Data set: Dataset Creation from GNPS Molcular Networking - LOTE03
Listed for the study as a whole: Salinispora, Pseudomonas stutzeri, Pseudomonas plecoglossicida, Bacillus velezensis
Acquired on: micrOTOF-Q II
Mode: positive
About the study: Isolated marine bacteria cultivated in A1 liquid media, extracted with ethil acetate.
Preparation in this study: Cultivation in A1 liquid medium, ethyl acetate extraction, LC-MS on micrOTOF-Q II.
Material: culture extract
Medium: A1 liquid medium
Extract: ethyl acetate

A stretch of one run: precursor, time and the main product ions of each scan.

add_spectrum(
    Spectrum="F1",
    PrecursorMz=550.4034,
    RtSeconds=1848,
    mz=np.array([283.265, 548.470, 503.428, 295.255, 284.267, 351.310, 313.161, 353.219, 507.355, 547.362, 299.284, 341.265, 383.220, 133.094, 547.500, 301.290, 105.061, 323.277]),
    RelativeIntensity=np.array([100, 33, 23, 16, 15, 14, 14, 14, 13, 12, 11, 11, 11, 11, 11, 10, 10, 10])
)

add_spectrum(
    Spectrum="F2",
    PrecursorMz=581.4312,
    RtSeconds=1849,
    mz=np.array([581.423, 445.364, 579.400, 120.044, 564.401, 427.353, 446.368, 132.046, 565.410, 578.424, 343.328, 95.082, 546.398, 385.341, 443.355, 537.446, 428.344, 150.053]),
    RelativeIntensity=np.array([100, 36, 33, 26, 22, 16, 12, 12, 9, 7, 6, 6, 6, 6, 6, 5, 5, 4])
)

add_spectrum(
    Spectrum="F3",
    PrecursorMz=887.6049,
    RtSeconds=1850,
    mz=np.array([283.255, 313.292, 115.076, 393.150, 391.180, 506.418, 873.462, 294.041, 295.216, 351.286, 281.104, 871.612, 123.041, 683.499, 815.431, 358.315, 445.347, 525.396]),
    RelativeIntensity=np.array([100, 29, 27, 26, 25, 25, 25, 24, 24, 24, 24, 24, 23, 23, 23, 22, 22, 22])
)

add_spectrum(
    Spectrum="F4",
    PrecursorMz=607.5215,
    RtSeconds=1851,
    mz=np.array([351.300, 355.069, 369.309, 115.082, 352.303, 370.311, 333.288, 356.067, 281.052, 285.017, 283.267, 605.418, 353.308, 587.431, 299.063]),
    RelativeIntensity=np.array([100, 45, 41, 32, 17, 11, 9, 6, 5, 5, 5, 5, 4, 4, 4])
)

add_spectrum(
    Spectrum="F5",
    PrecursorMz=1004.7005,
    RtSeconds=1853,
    mz=np.array([309.278, 1004.704, 310.279, 311.279]),
    RelativeIntensity=np.array([100, 65, 31, 6])
)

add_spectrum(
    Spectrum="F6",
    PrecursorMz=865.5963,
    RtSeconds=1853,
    mz=np.array([313.316, 857.590, 394.333, 423.329, 851.460, 454.797, 410.368, 587.903, 604.375, 115.065, 125.129, 457.380, 515.483, 378.182, 444.284, 408.167, 546.817, 503.480]),
    RelativeIntensity=np.array([100, 74, 71, 61, 58, 56, 55, 55, 54, 51, 51, 50, 50, 49, 49, 48, 45, 43])
)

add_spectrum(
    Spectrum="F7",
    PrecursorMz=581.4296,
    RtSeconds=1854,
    mz=np.array([579.378, 445.366, 564.398, 313.307, 120.049, 283.258, 385.349, 133.092, 427.354, 446.385, 371.221, 282.270, 578.408, 107.086, 547.397, 327.202, 566.412, 132.038]),
    RelativeIntensity=np.array([100, 26, 25, 24, 21, 21, 17, 17, 17, 16, 15, 14, 14, 14, 13, 12, 12, 11])
)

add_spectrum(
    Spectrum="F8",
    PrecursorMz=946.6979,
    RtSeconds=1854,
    mz=np.array([117.091, 115.089, 931.684, 930.663, 409.345, 440.299, 585.410, 272.169, 488.300, 866.627, 492.117, 101.044, 525.239, 942.757, 454.345, 466.832, 437.420, 788.387]),
    RelativeIntensity=np.array([100, 58, 56, 49, 48, 48, 46, 44, 44, 44, 43, 42, 42, 42, 41, 39, 38, 38])
)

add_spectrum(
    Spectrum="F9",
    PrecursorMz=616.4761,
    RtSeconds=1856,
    mz=np.array([599.453, 616.476, 349.270, 325.199, 600.451, 465.355, 305.248, 297.278, 267.160, 261.222, 350.273, 311.189, 101.056, 291.225, 345.276, 281.244, 601.459, 319.264]),
    RelativeIntensity=np.array([100, 81, 61, 41, 37, 32, 24, 23, 21, 18, 16, 14, 14, 14, 12, 12, 11, 11])
)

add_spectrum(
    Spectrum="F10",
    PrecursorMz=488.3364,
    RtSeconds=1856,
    mz=np.array([91.048, 309.276, 163.078, 474.319, 418.233, 345.171, 121.058, 485.349, 451.328, 423.319, 291.235, 105.067, 469.335, 107.077, 470.360, 95.076, 453.364, 486.390]),
    RelativeIntensity=np.array([100, 24, 17, 17, 15, 15, 14, 14, 11, 10, 10, 10, 9, 8, 8, 8, 7, 7])
)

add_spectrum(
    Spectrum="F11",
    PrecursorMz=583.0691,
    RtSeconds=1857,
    mz=np.array([581.407, 313.296, 371.228, 133.082, 357.332, 309.195, 283.257, 580.383, 564.411, 580.574, 353.220, 301.268, 563.493, 445.375, 545.404, 115.065, 282.273, 117.092]),
    RelativeIntensity=np.array([100, 38, 32, 25, 24, 21, 18, 17, 16, 16, 15, 12, 11, 11, 11, 10, 10, 10])
)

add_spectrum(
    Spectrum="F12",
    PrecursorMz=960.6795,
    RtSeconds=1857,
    mz=np.array([309.275, 310.282, 960.690, 311.279, 944.673]),
    RelativeIntensity=np.array([100, 74, 24, 13, 8])
)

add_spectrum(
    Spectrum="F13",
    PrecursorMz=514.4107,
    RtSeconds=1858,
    mz=np.array([305.247, 371.243, 306.250, 497.380, 121.062, 107.050, 315.181, 363.284, 372.244, 105.070]),
    RelativeIntensity=np.array([100, 22, 20, 12, 7, 7, 6, 5, 5, 5])
)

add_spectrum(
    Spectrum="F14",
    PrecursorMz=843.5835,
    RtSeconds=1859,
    mz=np.array([357.345, 133.079, 363.817, 835.583, 342.305, 344.250, 313.308, 343.283, 397.232, 836.120, 117.081, 386.297, 401.358, 111.121, 296.196, 314.301, 342.761, 311.212]),
    RelativeIntensity=np.array([100, 87, 58, 58, 54, 52, 47, 46, 46, 45, 44, 42, 42, 37, 36, 36, 36, 34])
)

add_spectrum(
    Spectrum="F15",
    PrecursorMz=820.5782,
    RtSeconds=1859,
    mz=np.array([820.576, 803.557, 143.107, 343.277, 105.062, 804.574, 605.535, 407.317, 306.721, 109.091, 356.185, 406.302, 300.234, 294.162, 283.261, 133.075, 147.075, 661.477]),
    RelativeIntensity=np.array([100, 14, 13, 11, 7, 7, 5, 5, 5, 4, 4, 4, 4, 4, 4, 4, 4, 4])
)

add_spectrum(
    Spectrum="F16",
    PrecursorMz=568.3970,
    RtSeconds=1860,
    mz=np.array([566.612, 371.230, 568.400, 133.086, 309.192, 313.305, 565.383, 353.220, 551.433, 553.436, 357.338, 566.442, 283.174, 459.268, 305.252, 565.616, 550.376, 302.268]),
    RelativeIntensity=np.array([100, 81, 52, 51, 51, 49, 44, 39, 38, 38, 30, 29, 25, 21, 19, 19, 19, 18])
)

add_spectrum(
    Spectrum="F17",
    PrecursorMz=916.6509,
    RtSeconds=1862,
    mz=np.array([309.280, 310.281, 311.288, 901.618, 312.299, 343.278, 900.615, 133.092, 105.024, 570.402, 274.222, 369.389, 730.838, 441.373, 134.079, 335.256, 354.295, 431.430]),
    RelativeIntensity=np.array([100, 97, 35, 17, 12, 8, 8, 8, 6, 5, 5, 5, 5, 5, 5, 5, 5, 5])
)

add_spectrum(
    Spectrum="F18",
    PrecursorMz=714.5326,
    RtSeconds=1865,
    mz=np.array([283.262, 714.535, 284.265, 697.510, 698.510, 711.484, 343.278]),
    RelativeIntensity=np.array([100, 56, 24, 21, 10, 5, 4])
)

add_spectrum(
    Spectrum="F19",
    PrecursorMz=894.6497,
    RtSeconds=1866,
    mz=np.array([299.255, 537.490, 313.270, 538.488, 285.249, 327.283, 556.496, 555.488, 314.278, 291.215, 300.266, 537.695, 328.281, 879.638, 539.523, 301.271, 97.034, 617.423]),
    RelativeIntensity=np.array([100, 92, 77, 33, 21, 17, 16, 13, 13, 11, 11, 9, 7, 7, 6, 5, 5, 5])
)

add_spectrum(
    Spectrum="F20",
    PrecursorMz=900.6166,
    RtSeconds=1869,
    mz=np.array([884.582, 109.129, 407.205, 546.408, 885.635, 313.740, 415.281, 459.379, 315.094, 489.249, 491.430, 529.446, 659.350, 406.047, 321.239, 332.240, 524.383, 371.215]),
    RelativeIntensity=np.array([100, 61, 57, 57, 56, 53, 53, 53, 51, 51, 51, 51, 51, 50, 49, 47, 47, 46])
)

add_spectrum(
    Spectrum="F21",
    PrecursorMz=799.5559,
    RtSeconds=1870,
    mz=np.array([799.560, 133.085, 357.329, 313.309, 791.050, 792.052, 791.544, 342.274, 363.789, 341.771, 309.187, 385.805, 407.833, 314.321, 358.341, 678.922, 265.165, 319.761]),
    RelativeIntensity=np.array([100, 26, 26, 24, 20, 19, 16, 12, 11, 10, 8, 7, 7, 7, 7, 7, 7, 6])
)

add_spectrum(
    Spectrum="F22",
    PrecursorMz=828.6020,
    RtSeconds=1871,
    mz=np.array([309.276, 828.601, 310.282, 812.577, 811.568, 311.288, 813.581, 109.095]),
    RelativeIntensity=np.array([100, 42, 41, 15, 9, 7, 6, 4])
)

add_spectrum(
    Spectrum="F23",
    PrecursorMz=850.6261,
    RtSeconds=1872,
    mz=np.array([850.625, 525.370, 526.379, 583.416, 834.594, 292.244, 835.604, 584.427, 306.253, 291.233, 642.447, 527.396, 528.374, 105.067, 387.338, 399.231, 618.423, 104.074]),
    RelativeIntensity=np.array([100, 57, 49, 34, 32, 26, 23, 20, 16, 15, 15, 15, 14, 14, 13, 13, 12, 11])
)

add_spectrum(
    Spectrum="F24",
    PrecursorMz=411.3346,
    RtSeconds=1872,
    mz=np.array([411.337, 409.316, 394.318, 395.301, 133.098, 371.162, 375.338, 323.275, 105.072, 299.214, 283.188, 378.338, 115.061, 365.285, 396.315, 295.242, 391.355, 273.251]),
    RelativeIntensity=np.array([100, 56, 25, 15, 8, 7, 6, 5, 5, 5, 4, 4, 4, 4, 4, 4, 4, 3])
)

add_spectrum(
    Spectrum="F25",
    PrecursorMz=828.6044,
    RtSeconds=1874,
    mz=np.array([309.277, 310.279, 828.598, 812.573, 811.573, 311.277]),
    RelativeIntensity=np.array([100, 58, 53, 12, 7, 7])
)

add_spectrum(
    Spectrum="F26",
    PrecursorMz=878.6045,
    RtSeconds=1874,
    mz=np.array([343.268, 95.082, 428.419, 133.086, 799.533, 332.756, 574.318, 357.743, 370.367, 272.234, 603.532, 131.061, 863.628, 709.518, 370.723, 432.290, 96.085, 486.443]),
    RelativeIntensity=np.array([100, 71, 67, 65, 59, 45, 45, 42, 42, 41, 40, 40, 40, 38, 37, 36, 35, 35])
)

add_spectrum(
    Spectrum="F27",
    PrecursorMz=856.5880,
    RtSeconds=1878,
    mz=np.array([856.594, 133.091, 383.340, 295.690, 291.718, 849.118, 123.120, 395.279, 443.343, 772.630, 317.774, 303.247, 437.246, 283.186, 376.811, 295.280, 317.712, 353.180]),
    RelativeIntensity=np.array([100, 83, 63, 60, 56, 53, 49, 47, 47, 42, 38, 37, 35, 34, 34, 33, 33, 33])
)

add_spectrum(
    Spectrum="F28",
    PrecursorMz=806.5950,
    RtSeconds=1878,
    mz=np.array([806.596, 481.351, 539.400, 540.390, 305.241, 789.578, 482.354, 790.561, 355.217, 291.229, 261.226, 306.246, 331.265, 133.090, 791.584, 399.229, 597.450, 541.391]),
    RelativeIntensity=np.array([100, 24, 19, 15, 13, 12, 11, 10, 10, 7, 6, 6, 5, 5, 5, 5, 5, 5])
)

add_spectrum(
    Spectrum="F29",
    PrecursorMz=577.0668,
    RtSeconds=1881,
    mz=np.array([283.257, 117.082, 557.422, 575.407, 115.081, 307.237, 353.219, 383.359, 377.329, 574.519, 563.476, 562.360, 305.264, 97.094, 309.173, 355.199, 315.197, 327.202]),
    RelativeIntensity=np.array([100, 71, 70, 68, 64, 45, 42, 42, 39, 38, 38, 35, 34, 34, 34, 33, 31, 30])
)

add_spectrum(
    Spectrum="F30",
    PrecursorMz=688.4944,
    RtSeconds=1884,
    mz=np.array([688.498, 143.106, 686.535, 291.228, 459.272, 101.056, 671.466, 335.251, 669.502, 292.236, 670.517, 121.064, 319.210, 672.477, 144.111, 271.145, 275.185, 133.085]),
    RelativeIntensity=np.array([100, 12, 5, 3, 3, 2, 2, 2, 2, 1, 1, 1, 1, 1, 1, 1, 1, 1])
)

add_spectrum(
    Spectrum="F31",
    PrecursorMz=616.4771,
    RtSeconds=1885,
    mz=np.array([291.231, 599.445, 349.272, 616.476, 281.174, 600.457, 292.232, 305.247, 325.202, 465.355, 350.275, 121.062, 407.312, 267.157, 133.086, 261.221, 301.250, 101.053]),
    RelativeIntensity=np.array([100, 53, 52, 46, 27, 23, 18, 18, 18, 13, 12, 11, 9, 9, 7, 7, 7, 6])
)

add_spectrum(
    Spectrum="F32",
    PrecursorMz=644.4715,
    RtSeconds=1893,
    mz=np.array([644.472, 143.106, 291.230, 627.451, 642.521, 415.261, 335.266, 501.313, 121.069, 625.486, 628.461, 529.376, 292.227, 459.275, 107.078, 626.506, 105.061, 343.316]),
    RelativeIntensity=np.array([100, 14, 3, 3, 2, 2, 2, 1, 1, 1, 1, 1, 1, 1, 1, 1, 1, 1])
)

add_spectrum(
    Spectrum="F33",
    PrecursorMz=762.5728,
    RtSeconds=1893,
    mz=np.array([762.571, 495.364, 311.184, 745.551, 437.327, 291.227, 496.370, 746.552, 355.213, 331.259, 553.415, 121.060, 293.177, 349.269, 438.336, 305.250, 261.223, 369.231]),
    RelativeIntensity=np.array([100, 21, 16, 15, 13, 9, 9, 8, 8, 6, 5, 4, 4, 4, 4, 3, 3, 3])
)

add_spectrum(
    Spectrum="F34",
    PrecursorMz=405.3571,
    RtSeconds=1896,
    mz=np.array([283.258, 262.169, 284.263, 291.261, 403.319, 277.207, 95.091, 129.008, 93.064, 303.241, 391.293, 364.308, 263.236, 295.214, 329.201, 300.262, 119.120, 208.894]),
    RelativeIntensity=np.array([100, 14, 14, 12, 11, 11, 10, 10, 9, 9, 9, 9, 8, 8, 8, 8, 8, 8])
)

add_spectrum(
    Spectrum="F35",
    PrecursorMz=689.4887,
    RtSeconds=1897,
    mz=np.array([689.494, 133.084, 686.539, 687.532, 680.975, 313.307, 681.480, 357.338, 341.776, 670.520, 309.192, 265.160, 669.515, 363.792, 681.982, 353.217, 117.089, 143.106]),
    RelativeIntensity=np.array([100, 68, 41, 40, 39, 34, 33, 33, 25, 24, 22, 21, 20, 19, 18, 17, 17, 16])
)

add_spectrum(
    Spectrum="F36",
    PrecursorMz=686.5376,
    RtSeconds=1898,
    mz=np.array([686.537, 669.511, 133.085, 680.981, 313.308, 357.336, 681.474, 670.520, 341.775, 353.216, 363.790, 309.187, 117.087, 319.759, 568.849, 265.164, 397.242, 143.108]),
    RelativeIntensity=np.array([100, 50, 41, 40, 30, 25, 24, 22, 18, 14, 13, 13, 12, 12, 12, 12, 11, 11])
)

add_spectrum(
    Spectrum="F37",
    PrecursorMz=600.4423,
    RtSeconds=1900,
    mz=np.array([600.447, 411.363, 143.104, 412.363, 291.234, 371.230, 413.366, 581.444, 598.512, 335.262, 457.273, 583.405, 144.108, 458.270, 582.447, 584.430, 292.227, 105.066]),
    RelativeIntensity=np.array([100, 43, 31, 13, 9, 8, 4, 4, 3, 3, 3, 3, 3, 3, 2, 2, 2, 2])
)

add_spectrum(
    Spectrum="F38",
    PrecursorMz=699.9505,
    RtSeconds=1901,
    mz=np.array([310.273, 291.222, 357.338, 309.276, 697.532, 117.087, 680.497, 684.531, 311.182, 313.303, 262.123, 699.953, 341.351, 353.223, 115.068, 379.274, 681.490, 306.156]),
    RelativeIntensity=np.array([100, 68, 66, 64, 48, 47, 47, 47, 46, 43, 40, 39, 39, 38, 37, 36, 35, 34])
)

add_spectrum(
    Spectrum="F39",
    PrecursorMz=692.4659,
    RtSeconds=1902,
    mz=np.array([689.992, 133.085, 313.308, 690.496, 357.336, 681.477, 689.497, 692.466, 681.988, 314.312, 117.088, 353.218, 680.977, 341.773, 342.279, 569.350, 265.161, 358.339]),
    RelativeIntensity=np.array([100, 96, 83, 64, 55, 54, 44, 40, 36, 31, 27, 26, 25, 25, 24, 23, 23, 20])
)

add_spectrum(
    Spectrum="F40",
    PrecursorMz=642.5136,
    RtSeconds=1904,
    mz=np.array([625.488, 642.512, 626.484, 415.252, 299.289, 343.321, 101.056, 627.478, 143.108, 416.254, 344.315, 309.187, 371.227, 581.464, 133.087]),
    RelativeIntensity=np.array([100, 97, 45, 33, 17, 14, 10, 9, 7, 7, 6, 5, 5, 5, 4])
)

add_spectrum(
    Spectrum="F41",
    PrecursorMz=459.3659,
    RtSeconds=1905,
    mz=np.array([309.278, 459.368, 457.353, 441.339, 315.192, 310.290, 443.372, 444.318, 289.095, 402.233, 320.225, 439.350, 442.370, 317.198, 121.092, 133.084, 387.386, 105.083]),
    RelativeIntensity=np.array([100, 77, 65, 60, 50, 38, 27, 23, 16, 16, 14, 13, 13, 13, 12, 12, 12, 12])
)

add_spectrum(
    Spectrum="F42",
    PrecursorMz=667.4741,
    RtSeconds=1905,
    mz=np.array([133.085, 667.473, 313.309, 658.961, 357.335, 659.463, 265.165, 309.192, 353.215, 117.088, 363.791, 546.837, 341.775, 547.347, 397.239, 659.968, 314.310, 319.767]),
    RelativeIntensity=np.array([100, 82, 79, 67, 64, 38, 37, 35, 34, 30, 29, 29, 28, 24, 22, 21, 18, 17])
)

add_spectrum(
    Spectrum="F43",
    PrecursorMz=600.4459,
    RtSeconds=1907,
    mz=np.array([600.447, 581.458, 371.226, 598.488, 582.470, 143.102, 299.286, 343.322, 583.451, 411.359, 372.228, 133.081, 291.229, 300.286, 327.194, 415.258, 283.175, 412.364]),
    RelativeIntensity=np.array([100, 74, 44, 39, 38, 22, 17, 17, 17, 12, 10, 8, 8, 8, 8, 6, 5, 5])
)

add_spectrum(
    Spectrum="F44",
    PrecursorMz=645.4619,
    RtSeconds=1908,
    mz=np.array([133.083, 313.306, 357.334, 645.468, 309.194, 636.944, 265.163, 353.222, 341.777, 637.445, 524.828, 117.089, 397.248, 637.953, 314.317, 143.106, 363.785, 327.205]),
    RelativeIntensity=np.array([100, 94, 83, 62, 49, 48, 40, 40, 34, 31, 30, 30, 27, 24, 23, 20, 20, 20])
)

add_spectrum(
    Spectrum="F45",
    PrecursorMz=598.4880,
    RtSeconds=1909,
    mz=np.array([581.455, 598.486, 371.228, 582.467, 299.290, 343.319, 143.105, 133.080, 411.354, 583.448, 372.233, 283.174, 309.184, 300.293, 327.200, 537.430, 415.247, 344.322]),
    RelativeIntensity=np.array([100, 63, 48, 34, 21, 13, 11, 10, 8, 7, 7, 6, 6, 5, 5, 5, 5, 4])
)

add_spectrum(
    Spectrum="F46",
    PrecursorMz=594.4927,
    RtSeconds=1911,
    mz=np.array([145.121, 289.233, 581.460, 577.469, 146.126, 371.229, 361.289, 578.463, 575.473, 290.234]),
    RelativeIntensity=np.array([100, 26, 16, 10, 10, 9, 9, 8, 4, 4])
)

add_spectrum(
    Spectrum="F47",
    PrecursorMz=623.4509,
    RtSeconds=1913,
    mz=np.array([133.084, 313.306, 357.335, 309.190, 265.167, 353.215, 397.240, 621.443, 614.929, 117.087, 494.295, 314.310, 358.335, 615.430, 503.308, 623.457, 269.281, 363.792]),
    RelativeIntensity=np.array([100, 88, 62, 48, 44, 43, 37, 31, 27, 26, 26, 25, 23, 20, 17, 16, 16, 15])
)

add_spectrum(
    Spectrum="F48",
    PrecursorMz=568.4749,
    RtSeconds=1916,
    mz=np.array([301.274, 359.313, 371.230, 551.438, 568.475, 302.279, 305.243, 429.285, 566.439, 566.611, 553.449, 552.464, 417.354, 555.426, 117.087, 360.320, 361.310, 319.281]),
    RelativeIntensity=np.array([100, 24, 20, 19, 19, 18, 16, 14, 13, 11, 7, 6, 6, 6, 5, 5, 5, 5])
)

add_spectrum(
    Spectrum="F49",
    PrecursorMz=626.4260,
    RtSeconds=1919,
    mz=np.array([133.085, 313.307, 371.102, 355.067, 357.336, 309.191, 353.220, 117.086, 265.161, 372.101, 314.311, 299.056, 397.245, 358.340, 356.068, 441.273, 591.366, 327.204]),
    RelativeIntensity=np.array([100, 94, 81, 65, 56, 53, 42, 41, 39, 32, 29, 26, 26, 24, 22, 20, 20, 18])
)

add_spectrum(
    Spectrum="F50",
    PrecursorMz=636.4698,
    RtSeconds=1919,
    mz=np.array([297.279, 117.086, 407.296, 291.218, 311.308, 349.265, 283.267, 369.371, 115.075, 634.463, 465.332, 623.461, 619.556, 262.206, 309.219, 313.303, 603.500, 491.271]),
    RelativeIntensity=np.array([100, 85, 68, 67, 49, 46, 44, 39, 27, 26, 24, 21, 21, 20, 17, 14, 13, 13])
)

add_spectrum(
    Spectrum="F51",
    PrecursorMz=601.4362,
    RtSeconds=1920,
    mz=np.array([133.086, 313.307, 357.333, 309.191, 353.213, 265.162, 117.088, 397.241, 327.203, 601.438, 283.177, 441.271, 314.312, 89.054, 311.243, 371.232, 358.342, 355.221]),
    RelativeIntensity=np.array([100, 94, 70, 56, 54, 47, 39, 32, 25, 24, 24, 21, 21, 19, 17, 17, 16, 16])
)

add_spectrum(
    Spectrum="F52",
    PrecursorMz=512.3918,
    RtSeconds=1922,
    mz=np.array([143.105, 283.175, 327.214, 493.393, 369.220, 510.494, 291.238, 328.196, 494.409, 271.145, 292.241, 495.343, 510.345, 121.064, 301.273, 455.343, 95.078, 335.245]),
    RelativeIntensity=np.array([100, 41, 20, 18, 15, 14, 14, 14, 14, 13, 12, 11, 10, 9, 8, 8, 8, 7])
)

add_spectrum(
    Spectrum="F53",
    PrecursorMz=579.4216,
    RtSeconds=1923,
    mz=np.array([133.085, 313.310, 353.219, 357.336, 309.186, 397.243, 117.089, 265.165, 577.405, 547.331, 441.268, 283.174, 314.316, 450.267, 358.342, 503.299, 327.208, 371.221]),
    RelativeIntensity=np.array([100, 100, 59, 56, 43, 39, 33, 29, 27, 27, 25, 24, 24, 22, 22, 22, 21, 18])
)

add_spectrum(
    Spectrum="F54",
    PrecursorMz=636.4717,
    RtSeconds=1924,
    mz=np.array([117.087, 291.215, 407.293, 349.259, 465.342, 297.276, 369.370, 425.320, 634.445, 311.314, 482.362, 540.397, 523.375, 350.268, 115.070, 309.193, 408.285, 483.350]),
    RelativeIntensity=np.array([100, 96, 89, 77, 45, 41, 39, 39, 37, 28, 27, 27, 26, 22, 22, 22, 21, 20])
)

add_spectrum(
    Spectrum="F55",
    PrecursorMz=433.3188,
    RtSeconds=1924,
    mz=np.array([433.319, 365.261, 297.191, 309.201, 377.259, 283.178, 366.253, 351.249, 310.204, 431.306, 295.223, 95.080, 363.253, 378.253, 298.187, 416.321, 291.183, 415.271]),
    RelativeIntensity=np.array([100, 13, 12, 10, 10, 4, 3, 3, 3, 3, 2, 2, 2, 2, 2, 1, 1, 1])
)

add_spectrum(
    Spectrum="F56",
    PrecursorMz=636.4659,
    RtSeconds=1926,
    mz=np.array([133.083, 117.088, 349.257, 339.323, 383.347, 291.213, 407.302, 353.217, 265.161, 465.352, 97.095, 309.198, 111.113, 109.095, 397.244, 627.938, 636.465, 523.384]),
    RelativeIntensity=np.array([100, 97, 76, 61, 57, 51, 48, 44, 43, 43, 38, 35, 34, 33, 32, 32, 26, 25])
)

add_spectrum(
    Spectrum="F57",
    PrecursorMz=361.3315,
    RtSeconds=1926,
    mz=np.array([126.052, 358.026, 289.139, 105.052, 287.088, 303.128, 107.068, 344.423, 271.142, 313.312, 344.233, 98.047, 358.280, 288.167, 330.797, 106.136, 345.329, 342.294]),
    RelativeIntensity=np.array([100, 71, 61, 56, 50, 49, 44, 43, 42, 42, 39, 35, 35, 33, 31, 29, 28, 22])
)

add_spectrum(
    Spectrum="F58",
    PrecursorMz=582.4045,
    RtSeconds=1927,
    mz=np.array([133.083, 313.311, 357.337, 309.193, 353.220, 371.222, 117.088, 547.336, 397.236, 283.179, 265.161, 134.090, 459.298, 314.316, 327.196, 358.337, 485.300, 441.272]),
    RelativeIntensity=np.array([100, 58, 52, 39, 37, 27, 26, 22, 21, 17, 16, 16, 16, 15, 15, 14, 14, 14])
)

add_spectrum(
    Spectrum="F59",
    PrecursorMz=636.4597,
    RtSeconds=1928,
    mz=np.array([133.084, 339.322, 117.089, 383.348, 309.194, 265.163, 353.219, 502.805, 111.113, 291.213, 627.944, 397.238, 95.081, 97.094, 628.444, 109.097, 636.461, 295.297]),
    RelativeIntensity=np.array([100, 78, 72, 65, 44, 44, 44, 35, 35, 34, 34, 34, 33, 33, 27, 25, 25, 24])
)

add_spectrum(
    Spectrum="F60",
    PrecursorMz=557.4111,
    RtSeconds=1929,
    mz=np.array([557.410, 133.085, 313.308, 353.217, 309.187, 357.335, 397.242, 283.179, 117.086, 547.338, 441.270, 265.163, 419.366, 327.198, 503.310, 371.235, 428.277, 415.258]),
    RelativeIntensity=np.array([100, 60, 35, 28, 27, 22, 21, 17, 16, 16, 12, 11, 10, 10, 10, 10, 9, 9])
)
